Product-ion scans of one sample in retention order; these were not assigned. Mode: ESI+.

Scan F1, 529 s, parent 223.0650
# S [over 30%]
207.034,191.003,223.066,209.014
# M [5 to 30%]
164.987,211.011,151.025,193.002,180.986,182.966,194.991,192.008,123.083,208.031,133.020,175.975,179.964,145.050,195.143,136.085,210.014,189.026

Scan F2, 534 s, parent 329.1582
# S [over 30%]
329.163,327.144,123.044,255.123,183.060
# M [5 to 30%]
113.059,169.089,123.081,138.064,111.091,197.084,235.104,83.086,155.064,189.004,299.214,165.133,168.054,309.143,240.012,165.070,153.059

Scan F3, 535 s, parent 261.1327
# S [over 30%]
261.130
# M [5 to 30%]
201.114,122.099,259.129,201.071,203.099,85.105,96.091,236.999,183.109,177.997,160.006,97.066,165.116,221.151,120.079
# W [up to 5%]
101.065,205.122,173.114,240.882,155.107

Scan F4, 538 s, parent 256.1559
# S [over 30%]
256.158
# M [5 to 30%]
137.102,95.089,99.087,109.098,145.096,122.081,105.070,173.135,197.085,201.095,199.133,200.103,155.072,169.046,238.144,211.207,169.107,219.137,123.086,175.144,193.956

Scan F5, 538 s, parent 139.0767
# S [over 30%]
139.078
# M [5 to 30%]
79.055,93.070,123.086,97.064,99.081,95.069,116.973

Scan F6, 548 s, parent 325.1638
# S [over 30%]
323.146,123.042,325.162,137.098,261.900
# M [5 to 30%]
193.082,179.103,183.066,97.065,207.136,181.085,111.082,169.082,131.078,155.112,107.085,205.094,153.054,177.088,265.096,170.094,201.129

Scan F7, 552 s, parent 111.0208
# S [over 30%]
88.005,97.010,98.006,79.001,84.995
# M [5 to 30%]
100.012,106.015,79.998,109.021,92.010,97.056,101.950,89.003,95.025,90.001,93.073

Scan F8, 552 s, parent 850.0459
# S [over 30%]
808.003
# M [5 to 30%]
675.983,267.122,227.926,809.017,228.911,255.122,847.431,245.936,563.960,123.047,185.947,124.087,97.064,443.218,527.316,181.086,487.257,460.227,297.938,345.155,357.201

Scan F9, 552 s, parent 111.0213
# S [over 30%]
97.010,88.005,98.004
# M [5 to 30%]
106.015,78.999,109.019,83.998,107.013,89.002,98.997,100.016,97.952
# W [up to 5%]
79.997,105.994,95.013

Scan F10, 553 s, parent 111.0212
# S [over 30%]
97.011,88.006,79.000,106.015
# M [5 to 30%]
100.013,79.997,98.002,92.008,109.019,89.002,83.997,107.014,101.009,111.019,88.101
# W [up to 5%]
77.940

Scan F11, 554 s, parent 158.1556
# S [over 30%]
158.155
# M [5 to 30%]
97.065,114.093,102.092,125.059,115.054,141.071,121.103,99.074

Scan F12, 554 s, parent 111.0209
# S [over 30%]
88.005,97.010,89.002,79.000,106.016
# M [5 to 30%]
109.020,100.013,91.007,101.010,98.008,80.000

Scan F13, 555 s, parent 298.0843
# S [over 30%]
191.002,281.055,267.998,283.030,279.203,265.022,135.120,248.989,284.023,207.035,111.081,266.994,250.991,183.062,226.041,296.292,79.046,282.048,205.013,225.187,240.169,167.034

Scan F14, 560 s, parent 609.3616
# S [over 30%]
609.362
# M [5 to 30%]
607.297,123.043,271.122,607.344,97.068,195.103,181.087,123.117,325.160,83.087,137.057,267.120
# W [up to 5%]
209.082,140.078,309.169,121.067,341.161,343.180,124.084,194.086,179.073

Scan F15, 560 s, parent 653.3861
# S [over 30%]
653.388
# M [5 to 30%]
123.043,651.378,137.098,163.076,271.150,407.240,135.116,181.082,123.122,293.148,397.177,393.193,325.146,321.139,651.315,307.163,151.115,217.010
# W [up to 5%]
99.043,209.079,581.297

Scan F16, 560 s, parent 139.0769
# S [over 30%]
139.077
# M [5 to 30%]
116.974,97.066,121.094,84.044,96.054,111.084,95.084,121.080
# W [up to 5%]
123.081

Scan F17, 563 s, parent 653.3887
# S [over 30%]
653.388
# M [5 to 30%]
97.065,123.042,651.368,313.162,253.106,123.082,651.288,651.431
# W [up to 5%]
353.158,137.064,115.076,107.087,123.119,179.106,155.107,181.085,223.095,237.146,385.188,101.059,650.446

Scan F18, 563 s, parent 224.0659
# S [over 30%]
207.033,191.002,209.012,210.018,192.998
# M [5 to 30%]
189.023,131.084,177.090,163.967,99.078,208.034,159.118,123.085,210.992,178.964,207.139,118.996,182.959,107.085,109.064,189.122,181.102

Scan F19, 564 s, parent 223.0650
# S [over 30%]
207.034,223.065,209.011,191.001
# M [5 to 30%]
99.042,165.098,156.988,123.122,208.046,113.065,95.052,129.069,200.968,109.101,133.014,138.065,167.072,179.037,137.096,187.149,119.954,121.066

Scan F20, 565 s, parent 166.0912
# S [over 30%]
120.082
# M [5 to 30%]
124.085,83.049,131.048,134.017,149.066,121.103,93.068,121.084,125.071,123.115,79.053,85.027,148.078,111.046,150.102,121.845

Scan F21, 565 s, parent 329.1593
# S [over 30%]
123.081,329.161,123.039,183.065,263.887,97.069,327.145,137.059,111.043,181.061,101.059,164.081
# M [5 to 30%]
173.000,255.124,138.066,181.085,211.092,98.986,228.100,131.972,75.042,225.070

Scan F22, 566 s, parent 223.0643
# S [over 30%]
223.066,207.034,209.011
# M [5 to 30%]
191.001,210.012,165.091,208.036,180.978,192.001,137.102,196.963,101.065,207.108,125.053,109.106,127.080,135.023,197.979,201.051,164.983,164.123,121.100

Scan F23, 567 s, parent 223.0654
# S [over 30%]
207.033,223.065,191.000,123.080
# M [5 to 30%]
210.009,192.002,196.977,183.101,187.156,175.977,153.057,206.147,208.032,207.173,101.057,189.025,145.053,161.970,182.945,119.001,113.054,125.966

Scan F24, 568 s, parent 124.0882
# S [over 30%]
124.088
# W [up to 5%]
98.961,83.062,116.971,115.964,93.070

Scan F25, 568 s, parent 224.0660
# S [over 30%]
207.037,191.004
# M [5 to 30%]
208.034,167.070,114.956,151.030,133.066,165.097,140.985,148.959,107.050,118.996,181.983,162.970,161.972,192.005,99.054,123.078,176.080,143.961,121.100,208.144

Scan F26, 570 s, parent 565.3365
# S [over 30%]
565.333
# M [5 to 30%]
282.277,310.316,109.104,123.081,95.050,123.046,97.066,197.079,299.307,311.311,309.324,169.050,223.095,562.372,109.065
# W [up to 5%]
178.138,149.133,175.072,253.108,137.058,453.201

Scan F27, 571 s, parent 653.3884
# S [over 30%]
653.390
# M [5 to 30%]
123.044,255.120,139.111,197.085,307.153,345.155
# W [up to 5%]
151.075,156.982,277.142,109.066,237.109,267.119,99.082,397.173,107.087,199.055,205.087,369.187,651.348,116.076,235.130

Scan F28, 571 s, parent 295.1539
# S [over 30%]
295.150,237.110,293.166,267.005,109.099,209.012,85.068,279.240,133.103
# M [5 to 30%]
238.971,283.031,176.158,93.073,181.092,123.080,109.064,238.120,139.099,144.099,148.124,137.095,129.086

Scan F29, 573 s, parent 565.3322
# S [over 30%]
565.336
# M [5 to 30%]
282.282,115.075,211.099,97.065,563.312,185.075,107.088,310.307,113.060,137.130,109.103,253.112
# W [up to 5%]
93.070,111.048,111.082,309.172,101.061,123.041,123.080,233.115,181.123

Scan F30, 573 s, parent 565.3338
# S [over 30%]
565.334
# M [5 to 30%]
123.042,97.066,95.084,327.335,282.282,151.147,563.379,113.058,137.062,563.266,125.062,81.069,197.081
# W [up to 5%]
211.093,435.229,123.083,228.090,283.286,209.112,251.124,153.089

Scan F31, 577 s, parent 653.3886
# S [over 30%]
653.388
# M [5 to 30%]
123.044,131.070,123.081,269.138,651.333,97.068,113.062,109.100,329.160
# W [up to 5%]
223.093,237.116,315.154,140.045,411.340,353.234,207.966,115.080,111.046,271.162,389.188,637.583

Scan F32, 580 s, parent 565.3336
# S [over 30%]
565.336
# M [5 to 30%]
310.309,113.064,109.103,282.280,137.096,563.276,85.067,123.116,155.108,327.338,99.047,209.081
# W [up to 5%]
95.085,111.116,97.099,101.060,123.045,562.421,81.072,135.115,83.087

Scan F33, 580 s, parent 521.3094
# S [over 30%]
521.309
# M [5 to 30%]
95.086,111.081,123.082,97.064,223.092,99.046,519.305,281.143,83.049,107.084,131.071,115.077,299.079,518.380,519.271,105.072
# W [up to 5%]
155.029,215.141,141.058,153.093,99.082

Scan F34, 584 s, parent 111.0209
# S [over 30%]
88.005,97.010,78.999
# M [5 to 30%]
89.003,106.015,98.004,100.014,79.998,107.012,109.019,83.997,91.054

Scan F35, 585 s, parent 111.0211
# S [over 30%]
97.011,88.005,106.015
# M [5 to 30%]
78.999,89.002,100.014,98.004,79.998,83.999,107.014,98.999,109.022,93.068
# W [up to 5%]
88.964,84.996

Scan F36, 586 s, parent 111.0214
# S [over 30%]
97.010,88.005,106.015,89.003,79.000
# M [5 to 30%]
98.003,84.000,79.997,100.013,109.019,107.015,92.999
# W [up to 5%]
83.052

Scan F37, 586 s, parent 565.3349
# S [over 30%]
565.333
# M [5 to 30%]
310.311,101.058,137.060,207.099,282.281,97.065,197.080,131.071,95.086,169.083,99.080,289.150,389.265,223.094
# W [up to 5%]
323.190,399.351,98.070,174.992,79.056,159.015,211.095

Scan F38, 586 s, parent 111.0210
# S [over 30%]
97.011,88.005,106.016,79.000
# M [5 to 30%]
98.004,89.003,83.998,100.014,99.008,107.011,109.021,93.001

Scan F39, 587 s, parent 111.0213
# S [over 30%]
88.005,97.010,79.000,106.016
# M [5 to 30%]
98.008,100.014,109.022,89.001,83.997
# W [up to 5%]
83.941

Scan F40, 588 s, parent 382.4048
# S [over 30%]
382.405
# M [5 to 30%]
109.101,255.127,123.043,123.080,109.064,95.089,121.104,157.092,137.097,195.107,340.393
# W [up to 5%]
146.976,203.130,309.135,110.060,149.093,153.056,191.187,249.150,113.062,121.060

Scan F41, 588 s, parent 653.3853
# S [over 30%]
653.386
# M [5 to 30%]
123.083,101.057,279.162,109.064,97.066,109.101,137.055,211.067,135.120,111.045,123.050,113.059,139.076,651.377,81.071,221.115
# W [up to 5%]
121.107,155.034,209.078,363.200,651.347

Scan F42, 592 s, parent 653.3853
# S [over 30%]
653.390
# M [5 to 30%]
109.104,283.130,341.174,123.080,186.985,101.063,121.103,281.136,251.121,97.065,333.157,235.133,357.069,183.003,355.180,181.087,385.187
# W [up to 5%]
95.091,119.087,469.246,651.348

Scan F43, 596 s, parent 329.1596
# S [over 30%]
329.156,255.122,137.100,121.106,133.105,327.174,191.070,183.063
# M [5 to 30%]
109.100,123.084,269.172,179.103,181.085,137.059,100.086,141.056,97.065,96.097,255.087,253.141,198.079,248.066

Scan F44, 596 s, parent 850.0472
# S [over 30%]
808.006
# M [5 to 30%]
809.005,227.925,123.042,299.929,319.936,228.915,155.979,99.044,850.047,675.987
# W [up to 5%]
250.914,810.000,247.928,248.920,137.059,461.197,847.397

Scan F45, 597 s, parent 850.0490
# S [over 30%]
808.001
# M [5 to 30%]
809.001,675.981,123.041,810.001,229.922,228.911,209.085,655.976,224.098,245.938,475.221,139.075,153.054,167.941,847.414,299.944,197.083
# W [up to 5%]
359.960,427.195,850.053,125.023

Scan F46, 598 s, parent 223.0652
# S [over 30%]
207.031,223.068,191.005,208.032,209.013,141.933
# M [5 to 30%]
200.972,164.107,134.106,123.080,182.967,207.003,183.100,132.962,165.084,198.968,114.947,111.047,184.990,192.998,207.100,125.099

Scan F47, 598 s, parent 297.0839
# S [over 30%]
265.022,295.120,123.079,209.010,267.001,283.039,295.160,111.044,115.076,223.099,123.041,248.988,281.056,225.047,295.220,111.005,205.017,237.114,101.060,207.034,279.233,95.049

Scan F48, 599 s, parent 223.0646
# S [over 30%]
223.067,200.974,207.036,191.003,209.016,183.101,165.091,208.043
# M [5 to 30%]
123.084,154.961,182.961,137.964,146.977,206.112,125.058,161.145,114.054,163.107,164.989,131.086,173.000,95.088

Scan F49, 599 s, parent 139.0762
# S [over 30%]
139.079
# M [5 to 30%]
97.068,121.103,116.972,109.065,116.062,125.059,79.021,99.054

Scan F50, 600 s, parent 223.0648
# S [over 30%]
223.067,207.037,191.003,200.973,209.012,169.941,182.974,146.938
# M [5 to 30%]
192.002,208.035,137.965,116.971,159.949,177.952,193.000,114.950,133.018,153.000,204.148,161.961,125.059,118.043

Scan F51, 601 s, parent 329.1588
# S [over 30%]
329.159,183.065
# M [5 to 30%]
327.151,225.077,255.125,327.173,137.057,177.094,272.882,207.125,113.064,227.074,81.073,175.861,157.127,97.068,196.116,253.208,125.071,267.129,253.102,138.060

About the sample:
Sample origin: Eggerthella lenta
Acquired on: maXis
Preparation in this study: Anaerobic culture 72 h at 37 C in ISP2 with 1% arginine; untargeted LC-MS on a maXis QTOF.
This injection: setting: anaerobic, 37 C; medium: ISP2 with 1% arginine; strain: DSM2243DSMZ; method: maXis; time: 72 h
Study: UCSF E lenta cultures of 30 isolates
Tags: culture
MassIVE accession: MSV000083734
